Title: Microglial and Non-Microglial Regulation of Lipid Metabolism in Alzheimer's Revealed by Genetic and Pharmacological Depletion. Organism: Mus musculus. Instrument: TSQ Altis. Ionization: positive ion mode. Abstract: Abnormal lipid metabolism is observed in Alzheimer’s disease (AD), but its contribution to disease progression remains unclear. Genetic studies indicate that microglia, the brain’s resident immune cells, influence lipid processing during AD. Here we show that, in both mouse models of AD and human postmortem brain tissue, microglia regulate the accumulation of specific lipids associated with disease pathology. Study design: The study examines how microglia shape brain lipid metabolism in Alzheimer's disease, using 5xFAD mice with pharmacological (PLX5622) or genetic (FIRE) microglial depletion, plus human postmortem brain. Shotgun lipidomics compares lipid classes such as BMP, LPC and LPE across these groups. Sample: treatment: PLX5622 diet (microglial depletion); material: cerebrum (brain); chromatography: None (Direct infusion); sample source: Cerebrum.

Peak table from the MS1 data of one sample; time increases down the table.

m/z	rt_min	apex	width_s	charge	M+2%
708.1	6.49	2.4e5	5	-	-
707.2	6.49	2.0e5	9	-	-
636.9	6.49	1.4e5	12	-	-
913.3	6.49	1.4e5	18	-	-
612.0	6.49	1.1e5	13	-	-
946.5	6.49	1.1e5	6	-	-
938.8	6.49	1.1e5	30	-	-
887.0	6.49	8.8e4	5	-	-
873.2	6.49	8.7e4	11	-	-
624.8	6.49	8.0e4	3	-	-
684.7	6.49	6.5e4	6	-	-
967.1	6.49	6.1e4	6	-	-
733.9	6.51	2.4e5	5	-	-
676.3	6.51	2.1e5	20	-	-
925.8	6.51	1.5e5	8	-	-
614.0	6.51	1.4e5	6	-	-
609.4	6.51	1.3e5	11	-	-
897.3	6.51	1.2e5	11	-	-
642.3	6.51	1.1e5	8	-	-
909.5	6.51	9.9e4	26	1	-
864.0	6.51	9.8e4	6	-	-
965.8	6.52	1.1e5	47	-	-
925.5	6.52	1.1e5	17	-	-
907.0	6.52	1.0e5	11	-	-
966.4	6.52	1.0e5	6	-	-
702.8	6.52	1.0e5	7	-	-
912.3	6.52	8.8e4	9	-	-
655.1	6.52	8.8e4	8	-	-
956.2	6.52	8.7e4	18	1	-
903.8	6.52	8.6e4	10	-	-
847.6	6.53	2.1e5	26	-	-
664.1	6.53	2.0e5	6	-	-
867.5	6.53	1.5e5	31	-	-
672.4	6.53	1.4e5	6	-	-
669.9	6.53	1.1e5	13	-	-
662.8	6.53	9.0e4	11	-	-
705.9	6.53	7.6e4	8	-	-
954.2	6.53	5.8e4	6	-	-
824.5	6.55	2.2e5	47	-	-
728.0	6.55	1.9e5	8	-	-
